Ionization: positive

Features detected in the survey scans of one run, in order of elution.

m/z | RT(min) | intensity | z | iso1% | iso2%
141.000 | 16.02 | 3.6e1 | - | - | -
141.988 | 16.02 | 3.4e1 | - | - | -
145.960 | 16.02 | 2.7e1 | - | - | -
492.272 | 16.02 | 2.2e1 | - | - | -
538.535 | 16.02 | 3.9e1 | - | - | -
574.531 | 16.02 | 2.0e1 | - | - | -
551.543 | 16.02 | 1.8e1 | - | - | -
601.560 | 16.02 | 1.5e1 | - | - | -
384.355 | 16.02 | 1.3e1 | - | - | -
114.019 | 16.02 | 9.1e0 | - | - | -
604.591 | 16.03 | 3.6e1 | - | - | -
636.638 | 16.03 | 3.0e1 | - | - | -
103.960 | 16.03 | 2.8e1 | - | - | -
183.137 | 16.03 | 2.0e1 | - | - | -
694.719 | 16.03 | 1.5e1 | - | - | -
407.346 | 16.03 | 8.6e0 | - | - | -
730.743 | 16.03 | 8.1e0 | - | - | -
348.291 | 16.03 | 8.1e0 | - | - | -
628.583 | 16.04 | 2.2e1 | - | - | -
559.512 | 16.04 | 1.1e1 | - | - | -
171.155 | 16.04 | 1.0e1 | - | - | -
528.561 | 16.04 | 9.1e0 | - | - | -
702.557 | 16.04 | 7.1e0 | - | - | -
562.541 | 16.05 | 4.0e1 | - | - | -
602.564 | 16.05 | 3.6e1 | - | - | -
582.592 | 16.05 | 3.2e1 | - | - | -
646.637 | 16.05 | 3.0e1 | - | - | -
696.631 | 16.05 | 9.1e0 | - | - | -
496.487 | 16.06 | 1.7e1 | - | - | -
573.504 | 16.06 | 1.3e1 | - | - | -
608.613 | 16.07 | 4.3e1 | - | - | -
146.985 | 16.07 | 3.3e1 | - | - | -
690.686 | 16.07 | 2.5e1 | - | - | -
102.131 | 16.07 | 2.4e1 | - | - | -
245.885 | 16.07 | 2.3e1 | - | - | -
560.518 | 16.07 | 2.1e1 | - | - | -
663.676 | 16.07 | 1.1e1 | - | - | -
746.630 | 16.07 | 6.1e0 | - | - | -
616.589 | 16.07 | 3.0e1 | - | - | -
579.585 | 16.07 | 2.4e1 | - | - | -
584.613 | 16.07 | 2.0e1 | - | - | -
523.500 | 16.07 | 1.8e1 | - | - | -
651.670 | 16.07 | 1.6e1 | - | - | -
110.020 | 16.07 | 1.2e1 | - | - | -
140.996 | 16.08 | 3.6e1 | - | - | -
552.563 | 16.08 | 3.5e1 | - | - | -
603.560 | 16.08 | 2.2e1 | - | - | -
647.641 | 16.08 | 2.2e1 | - | - | -
572.514 | 16.08 | 1.9e1 | - | - | -
600.556 | 16.08 | 1.7e1 | - | - | -
696.649 | 16.08 | 9.1e0 | - | - | -
149.932 | 16.08 | 9.1e0 | - | - | -
538.545 | 16.09 | 3.7e1 | - | - | -
620.628 | 16.09 | 3.5e1 | - | - | -
540.550 | 16.09 | 2.9e1 | - | - | -
595.598 | 16.10 | 3.2e1 | - | - | -
553.558 | 16.10 | 2.5e1 | - | - | -
615.587 | 16.10 | 2.1e1 | - | - | -
284.914 | 16.10 | 1.9e1 | - | - | -
482.466 | 16.10 | 1.5e1 | - | - | -
506.481 | 16.10 | 1.1e1 | - | - | -
716.729 | 16.10 | 1.0e1 | - | - | -
758.492 | 16.10 | 5.1e0 | - | - | -
593.583 | 16.11 | 3.2e1 | - | - | -
662.664 | 16.11 | 3.0e1 | - | - | -
633.611 | 16.11 | 2.3e1 | - | - | -
112.523 | 16.11 | 1.9e1 | - | - | -
634.641 | 16.12 | 3.3e1 | - | - | -
582.599 | 16.12 | 3.0e1 | - | - | -
443.340 | 16.12 | 1.7e1 | - | - | -
597.623 | 16.12 | 1.4e1 | - | - | -
578.577 | 16.13 | 4.5e1 | - | - | -
546.527 | 16.13 | 1.5e1 | - | - | -
719.737 | 16.13 | 8.0e0 | - | - | -
564.555 | 16.13 | 4.6e1 | - | - | -
243.889 | 16.13 | 4.0e1 | - | - | -
704.705 | 16.13 | 1.4e1 | - | - | -
529.438 | 16.13 | 1.4e1 | - | - | -
527.530 | 16.13 | 1.1e1 | - | - | -
484.493 | 16.13 | 1.1e1 | - | - | -
716.202 | 16.13 | 9.1e0 | - | - | -
636.643 | 16.14 | 3.9e1 | - | - | -
590.567 | 16.14 | 3.9e1 | - | - | -
111.525 | 16.14 | 3.4e1 | - | - | -
406.327 | 16.14 | 3.2e1 | - | - | -
576.551 | 16.14 | 3.0e1 | - | - | -
522.503 | 16.14 | 2.7e1 | - | - | -
674.668 | 16.14 | 2.3e1 | - | - | -
676.640 | 16.14 | 1.3e1 | - | - | -
677.684 | 16.14 | 1.2e1 | - | - | -
568.583 | 16.15 | 4.5e1 | - | - | -
606.604 | 16.15 | 3.7e1 | - | - | -
646.620 | 16.15 | 3.0e1 | - | - | -
638.661 | 16.15 | 2.9e1 | - | - | -
511.507 | 16.15 | 1.4e1 | - | - | -
728.700 | 16.15 | 1.3e1 | - | - | -
597.535 | 16.15 | 7.6e0 | - | - | -
571.621 | 16.15 | 6.4e0 | - | - | -
100.958 | 16.15 | 5.1e0 | - | - | -
552.552 | 16.16 | 3.9e1 | - | - | -
212.208 | 16.16 | 1.9e1 | - | - | -
497.494 | 16.16 | 1.2e1 | - | - | -
582.611 | 16.17 | 3.8e1 | - | - | -
103.961 | 16.17 | 2.0e1 | - | - | -
100.014 | 16.17 | 1.9e1 | - | - | -
635.621 | 16.17 | 1.8e1 | - | - | -
643.586 | 16.17 | 1.7e1 | - | - | -
658.631 | 16.17 | 1.7e1 | - | - | -
245.890 | 16.17 | 1.6e1 | - | - | -
506.473 | 16.17 | 1.6e1 | - | - | -
586.534 | 16.17 | 1.4e1 | - | - | -
673.649 | 16.17 | 7.7e0 | - | - | -
149.938 | 16.17 | 6.1e0 | - | - | -
620.611 | 16.18 | 4.0e1 | - | - | -
644.616 | 16.18 | 2.5e1 | - | - | -
601.557 | 16.18 | 1.7e1 | - | - | -
136.024 | 16.18 | 1.5e1 | - | - | -
478.441 | 16.18 | 9.1e0 | - | - | -
182.963 | 16.18 | 2.5e1 | - | - | -
574.537 | 16.18 | 2.5e1 | - | - | -
470.474 | 16.18 | 8.7e0 | - | - | -
554.445 | 16.18 | 5.1e0 | - | - | -
580.590 | 16.19 | 3.8e1 | - | - | -
618.600 | 16.19 | 3.6e1 | - | - | -
540.549 | 16.19 | 3.3e1 | - | - | -
596.606 | 16.20 | 3.3e1 | - | - | -
526.532 | 16.20 | 2.2e1 | - | - | -
604.586 | 16.21 | 3.9e1 | - | - | -
103.957 | 16.21 | 1.9e1 | - | - | -
599.531 | 16.21 | 1.1e1 | - | - | -
567.568 | 16.22 | 2.6e1 | - | - | -
413.279 | 16.22 | 2.5e1 | - | - | -
591.575 | 16.22 | 2.1e1 | - | - | -
537.520 | 16.22 | 1.9e1 | - | - | -
823.703 | 16.22 | 9.1e0 | - | - | -
554.570 | 16.23 | 3.6e1 | - | - | -
453.789 | 16.23 | 1.5e1 | - | - | -
101.512 | 16.23 | 8.1e0 | - | - | -
610.632 | 16.24 | 3.1e1 | - | - | -
648.655 | 16.24 | 2.5e1 | - | - | -
510.509 | 16.24 | 2.1e1 | - | - | -
560.522 | 16.24 | 1.9e1 | - | - | -
566.567 | 16.24 | 4.7e1 | - | - | -
606.600 | 16.24 | 4.2e1 | - | - | -
577.542 | 16.24 | 3.0e1 | - | - | -
596.615 | 16.24 | 3.0e1 | - | - | -
182.968 | 16.24 | 2.6e1 | - | - | -
182.190 | 16.24 | 2.5e1 | - | - | -
771.659 | 16.24 | 1.3e1 | - | - | -
243.891 | 16.25 | 3.2e1 | - | - | -
643.208 | 16.25 | 2.5e1 | - | - | -
609.619 | 16.25 | 2.1e1 | - | - | -
715.196 | 16.25 | 1.8e1 | - | - | -
634.637 | 16.26 | 4.1e1 | - | - | -
621.626 | 16.26 | 2.2e1 | - | - | -
112.091 | 16.26 | 1.2e1 | - | - | -
393.303 | 16.27 | 7.3e0 | - | - | -
592.589 | 16.28 | 4.1e1 | - | - | -
608.615 | 16.28 | 3.7e1 | - | - | -
273.171 | 16.28 | 2.8e1 | - | - | -
352.333 | 16.28 | 9.1e0 | - | - | -
143.963 | 16.29 | 3.7e1 | - | - | -
548.520 | 16.29 | 2.7e1 | - | - | -
484.495 | 16.29 | 1.3e1 | - | - | -
301.152 | 16.29 | 9.2e0 | - | - | -
110.020 | 16.29 | 6.1e0 | - | - | -
566.573 | 16.29 | 4.5e1 | - | - | -
604.595 | 16.29 | 4.0e1 | - | - | -
576.556 | 16.29 | 3.3e1 | - | - | -
113.018 | 16.29 | 1.5e1 | - | - | -
657.621 | 16.29 | 1.2e1 | - | - | -
611.535 | 16.29 | 1.1e1 | - | - | -
506.479 | 16.29 | 9.1e0 | - | - | -
140.999 | 16.30 | 2.5e1 | - | - | -
660.660 | 16.30 | 2.1e1 | - | - | -
583.599 | 16.30 | 1.9e1 | - | - | -
406.334 | 16.30 | 1.9e1 | - | - | -
716.714 | 16.30 | 1.4e1 | - | - | -
539.540 | 16.30 | 1.4e1 | - | - | -
703.694 | 16.30 | 1.2e1 | - | - | -
699.639 | 16.30 | 1.2e1 | - | - | -
578.574 | 16.31 | 4.2e1 | - | - | -
620.621 | 16.31 | 3.9e1 | - | - | -
632.616 | 16.31 | 3.8e1 | - | - | -
590.576 | 16.31 | 3.4e1 | - | - | -
512.519 | 16.31 | 2.4e1 | - | - | -
674.669 | 16.31 | 2.3e1 | - | - | -
223.995 | 16.31 | 2.1e1 | - | - | -
684.653 | 16.31 | 1.4e1 | - | - | -
470.454 | 16.31 | 1.1e1 | - | - | -
609.600 | 16.32 | 2.9e1 | - | - | -
581.594 | 16.32 | 2.7e1 | - | - | -
652.661 | 16.32 | 2.3e1 | - | - | -
510.501 | 16.32 | 1.9e1 | - | - | -
927.262 | 16.32 | 1.6e1 | - | - | -
564.555 | 16.33 | 4.6e1 | - | - | -
567.572 | 16.33 | 2.8e1 | - | - | -
623.635 | 16.33 | 2.3e1 | - | - | -
533.478 | 16.33 | 1.6e1 | - | - | -
149.029 | 16.33 | 1.5e1 | - | - | -
650.665 | 16.34 | 3.1e1 | - | - | -
182.193 | 16.34 | 2.6e1 | - | - | -
103.960 | 16.34 | 2.6e1 | - | - | -
616.580 | 16.34 | 2.5e1 | - | - | -
284.919 | 16.34 | 2.4e1 | - | - | -
579.566 | 16.34 | 2.2e1 | - | - | -
678.694 | 16.34 | 2.2e1 | - | - | -
510.512 | 16.34 | 1.8e1 | - | - | -
215.133 | 16.34 | 1.5e1 | - | - | -
715.213 | 16.34 | 1.4e1 | - | - | -
111.523 | 16.35 | 2.2e1 | - | - | -
141.965 | 16.35 | 2.0e1 | - | - | -
648.641 | 16.35 | 3.0e1 | - | - | -
552.545 | 16.35 | 2.9e1 | - | - | -
708.683 | 16.35 | 1.8e1 | - | - | -
520.491 | 16.35 | 1.4e1 | - | - | -
691.653 | 16.35 | 1.2e1 | - | - | -
538.550 | 16.36 | 3.1e1 | - | - | -
593.598 | 16.36 | 2.2e1 | - | - | -
170.099 | 16.36 | 1.9e1 | - | - | -
105.956 | 16.36 | 1.7e1 | - | - | -
136.025 | 16.36 | 1.5e1 | - | - | -
301.148 | 16.36 | 1.2e1 | - | - | -
611.195 | 16.37 | 3.7e1 | - | - | -
519.463 | 16.37 | 1.3e1 | - | - | -
157.093 | 16.37 | 1.1e1 | - | - | -
477.424 | 16.37 | 7.1e0 | - | - | -
592.582 | 16.38 | 4.3e1 | - | - | -
606.602 | 16.38 | 4.1e1 | - | - | -
551.537 | 16.38 | 2.9e1 | - | - | -
534.505 | 16.38 | 2.2e1 | - | - | -
631.613 | 16.38 | 2.0e1 | - | - | -
186.985 | 16.38 | 1.8e1 | - | - | -
663.650 | 16.38 | 1.6e1 | - | - | -
656.621 | 16.38 | 1.5e1 | - | - | -
618.594 | 16.39 | 3.3e1 | - | - | -
554.560 | 16.39 | 2.7e1 | - | - | -
142.104 | 16.39 | 9.2e0 | - | - | -
524.520 | 16.40 | 2.3e1 | - | - | -
649.672 | 16.40 | 1.9e1 | - | - | -
928.270 | 16.40 | 7.7e0 | - | - | -
721.384 | 16.40 | 4.1e1 | - | - | -
590.578 | 16.40 | 3.5e1 | - | - | -
604.574 | 16.40 | 3.3e1 | 1 | 61 | -
536.512 | 16.40 | 2.8e1 | - | - | -
140.997 | 16.40 | 2.3e1 | - | - | -
600.547 | 16.40 | 2.0e1 | - | - | -
643.600 | 16.40 | 1.7e1 | - | - | -
512.521 | 16.40 | 1.7e1 | - | - | -
112.521 | 16.40 | 1.3e1 | - | - | -
699.638 | 16.40 | 9.0e0 | - | - | -
601.486 | 16.40 | 8.6e0 | - | - | -
102.130 | 16.41 | 4.0e1 | - | - | -
612.200 | 16.41 | 3.9e1 | - | - | -
574.539 | 16.41 | 2.4e1 | - | - | -
627.582 | 16.41 | 1.4e1 | - | - | -
113.019 | 16.41 | 1.1e1 | - | - | -
407.341 | 16.41 | 7.1e0 | - | - | -
112.093 | 16.42 | 1.3e1 | - | - | -
597.625 | 16.42 | 1.3e1 | - | - | -
149.023 | 16.42 | 1.1e1 | - | - | -
793.594 | 16.43 | 2.1e1 | - | - | -
674.650 | 16.43 | 1.9e1 | - | - | -
638.230 | 16.43 | 1.9e1 | - | - | -
622.631 | 16.44 | 3.0e1 | - | - | -
636.649 | 16.44 | 3.0e1 | - | - | -
603.572 | 16.44 | 1.8e1 | - | - | -
553.553 | 16.44 | 1.8e1 | - | - | -
223.986 | 16.44 | 1.4e1 | - | - | -
170.094 | 16.44 | 9.1e0 | - | - | -
527.442 | 16.44 | 6.1e0 | - | - | -
610.637 | 16.45 | 3.2e1 | - | - | -
646.629 | 16.45 | 2.8e1 | - | - | -
588.535 | 16.45 | 2.1e1 | - | - | -
625.211 | 16.45 | 1.9e1 | - | - | -
215.130 | 16.45 | 1.5e1 | - | - | -
679.690 | 16.45 | 1.1e1 | - | - | -
139.992 | 16.46 | 3.7e1 | - | - | -
566.570 | 16.46 | 3.5e1 | - | - | -
604.591 | 16.46 | 3.3e1 | - | - | -
562.538 | 16.46 | 2.7e1 | - | - | -
634.636 | 16.46 | 3.8e1 | - | - | -
552.552 | 16.46 | 3.8e1 | - | - | -
582.601 | 16.46 | 3.3e1 | - | - | -
273.171 | 16.46 | 2.9e1 | - | - | -
522.501 | 16.46 | 2.8e1 | - | - | -
563.534 | 16.46 | 1.9e1 | - | - | -
535.486 | 16.46 | 1.7e1 | - | - | -
792.706 | 16.46 | 1.6e1 | - | - | -
129.989 | 16.46 | 1.2e1 | - | - | -
542.561 | 16.46 | 1.0e1 | - | - | -
103.957 | 16.47 | 2.7e1 | - | - | -
102.091 | 16.47 | 2.0e1 | - | - | -
406.337 | 16.47 | 2.0e1 | - | - | -
556.587 | 16.47 | 1.8e1 | - | - | -
573.515 | 16.47 | 1.4e1 | - | - | -
639.210 | 16.47 | 1.4e1 | - | - | -
142.987 | 16.47 | 6.9e0 | - | - | -
537.518 | 16.48 | 1.8e1 | - | - | -
506.457 | 16.48 | 1.4e1 | - | - | -
600.557 | 16.48 | 1.4e1 | - | - | -
112.087 | 16.48 | 1.3e1 | - | - | -
606.597 | 16.49 | 4.0e1 | - | - | -
391.284 | 16.49 | 1.7e1 | - | - | -
692.682 | 16.49 | 1.6e1 | - | - | -
657.616 | 16.49 | 1.0e1 | - | - | -
710.751 | 16.49 | 5.1e0 | - | - | -
620.617 | 16.50 | 3.4e1 | - | - | -
538.530 | 16.50 | 2.8e1 | - | - | -
687.666 | 16.50 | 1.0e1 | - | - | -
698.698 | 16.50 | 1.0e1 | - | - | -
663.466 | 16.50 | 7.4e0 | - | - | -
184.988 | 16.51 | 3.0e1 | - | - | -
602.582 | 16.51 | 2.8e1 | - | - | -
524.531 | 16.51 | 1.9e1 | - | - | -
512.530 | 16.51 | 1.8e1 | - | - | -
111.523 | 16.51 | 1.7e1 | - | - | -
110.024 | 16.51 | 1.0e1 | - | - | -
542.448 | 16.51 | 5.1e0 | - | - | -
259.155 | 16.51 | 1.0e1 | - | - | -
578.565 | 16.52 | 3.6e1 | - | - | -
590.568 | 16.52 | 3.1e1 | - | - | -
616.584 | 16.52 | 2.5e1 | - | - | -
576.557 | 16.53 | 2.7e1 | - | - | -
540.547 | 16.53 | 2.2e1 | - | - | -
627.558 | 16.53 | 1.4e1 | - | - | -
103.961 | 16.54 | 3.2e1 | - | - | -
567.568 | 16.54 | 2.2e1 | - | - | -
579.556 | 16.54 | 2.2e1 | - | - | -
688.670 | 16.54 | 1.9e1 | - | - | -
537.510 | 16.54 | 1.9e1 | - | - | -
215.134 | 16.54 | 1.6e1 | - | - | -
607.587 | 16.55 | 2.8e1 | - | - | -
648.646 | 16.55 | 2.8e1 | - | - | -
523.483 | 16.55 | 1.1e1 | - | - | -
113.016 | 16.55 | 1.0e1 | - | - | -
740.706 | 16.55 | 7.1e0 | - | - | -
610.184 | 16.56 | 2.6e1 | - | - | -
561.525 | 16.56 | 1.8e1 | - | - | -
547.506 | 16.56 | 1.3e1 | - | - | -
102.098 | 16.56 | 1.2e1 | - | - | -
604.590 | 16.57 | 3.4e1 | - | - | -
605.573 | 16.57 | 2.2e1 | - | - | -
696.635 | 16.57 | 1.9e1 | - | - | -
512.521 | 16.57 | 1.4e1 | - | - | -
140.998 | 16.57 | 1.4e1 | - | - | -
662.654 | 16.57 | 2.5e1 | - | - | -
143.960 | 16.57 | 2.4e1 | - | - | -
793.722 | 16.57 | 1.0e1 | - | - | -
518.488 | 16.57 | 8.9e0 | - | - | -
592.578 | 16.58 | 3.8e1 | - | - | -
129.990 | 16.58 | 1.1e1 | - | - | -
927.210 | 16.58 | 1.0e1 | - | - | -
771.652 | 16.58 | 8.1e0 | - | - | -
636.643 | 16.59 | 3.3e1 | - | - | -
399.317 | 16.59 | 1.8e1 | - | - | -
217.115 | 16.59 | 1.6e1 | - | - | -
576.552 | 16.60 | 3.1e1 | - | - | -
596.613 | 16.60 | 3.1e1 | - | - | -
624.627 | 16.60 | 2.3e1 | - | - | -
621.615 | 16.60 | 2.2e1 | - | - | -
619.598 | 16.60 | 2.0e1 | - | - | -
601.522 | 16.60 | 1.3e1 | - | - | -
622.627 | 16.61 | 3.3e1 | - | - | -
520.500 | 16.61 | 1.6e1 | - | - | -
443.341 | 16.61 | 1.2e1 | - | - | -
406.330 | 16.62 | 2.7e1 | - | - | -
140.998 | 16.62 | 1.5e1 | - | - | -
143.963 | 16.62 | 1.5e1 | - | - | -
613.581 | 16.62 | 1.4e1 | - | - | -
684.644 | 16.62 | 1.1e1 | - | - | -
171.151 | 16.62 | 8.1e0 | - | - | -
228.197 | 16.62 | 6.1e0 | - | - | -
638.641 | 16.62 | 2.7e1 | - | - | -
620.604 | 16.63 | 3.4e1 | - | - | -
550.526 | 16.63 | 2.8e1 | - | - | -
674.649 | 16.63 | 1.8e1 | - | - | -
355.290 | 16.63 | 1.2e1 | - | - | -
620.617 | 16.64 | 3.1e1 | - | - | -
549.528 | 16.64 | 1.8e1 | - | - | -
688.655 | 16.64 | 1.3e1 | - | - | -
532.218 | 16.64 | 9.1e0 | - | - | -
590.563 | 16.65 | 2.6e1 | - | - | -
678.699 | 16.65 | 2.1e1 | - | - | -
676.675 | 16.65 | 2.0e1 | - | - | -
631.592 | 16.65 | 2.0e1 | - | - | -
422.330 | 16.65 | 1.7e1 | - | - | -
443.349 | 16.65 | 1.7e1 | - | - | -
103.958 | 16.65 | 1.7e1 | - | - | -
521.474 | 16.65 | 1.1e1 | - | - | -
167.037 | 16.66 | 3.9e1 | - | - | -
642.589 | 16.66 | 2.3e1 | - | - | -
514.545 | 16.66 | 8.3e0 | - | - | -
517.452 | 16.66 | 8.1e0 | - | - | -
536.513 | 16.67 | 2.1e1 | - | - | -
722.652 | 16.67 | 7.5e0 | - | - | -
338.355 | 16.68 | 3.9e1 | - | - | -
670.639 | 16.68 | 1.8e1 | - | - | -
509.476 | 16.68 | 1.4e1 | - | - | -
544.474 | 16.68 | 8.1e0 | - | - | -
